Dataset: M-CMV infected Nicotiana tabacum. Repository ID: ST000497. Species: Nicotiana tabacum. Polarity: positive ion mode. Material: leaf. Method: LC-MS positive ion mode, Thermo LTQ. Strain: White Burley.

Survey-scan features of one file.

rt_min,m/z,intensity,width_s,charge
5.80,973.9,4.1e4,5,-
5.80,892.9,3.0e4,7,-
5.80,600.8,2.4e4,3,-
5.80,749.8,2.3e4,4,-
5.80,823.6,2.2e4,8,1
5.80,982.7,1.6e4,7,-
5.80,160.3,1.2e4,4,-
5.80,620.7,1.1e4,3,-
5.80,795.3,1.1e4,3,-
5.81,911.8,4.9e4,4,-
5.81,408.4,2.3e4,2,-
5.81,628.7,1.5e4,4,-
5.81,923.9,1.1e4,4,-
5.81,987.8,1.1e4,6,-
5.81,374.3,5.4e4,3,1
5.81,609.6,5.3e4,2,1
5.81,379.4,4.1e4,3,1
5.81,696.1,3.7e4,4,-
5.81,303.4,3.0e4,4,-
5.81,647.6,2.4e4,5,-
5.81,883.0,2.2e4,4,-
5.81,831.0,1.9e4,9,-
5.81,567.5,1.7e4,3,-
5.81,585.6,1.6e4,3,-
5.81,896.9,1.6e4,3,-
5.81,867.8,1.3e4,5,-
5.81,629.6,1.1e4,3,-
5.82,913.4,4.1e4,4,-
5.82,977.7,3.2e4,5,1
5.82,832.8,2.0e4,6,-
5.82,546.7,1.9e4,4,-
5.82,548.3,1.6e4,3,-
5.82,885.1,1.4e4,3,-
5.82,315.3,1.4e4,8,-
5.82,393.4,1.1e4,4,-
5.82,856.6,1.1e4,5,-
5.83,936.0,6.3e4,5,-
5.83,937.5,5.6e4,4,1
5.83,524.7,4.4e4,2,1
5.83,95.6,4.0e4,3,-
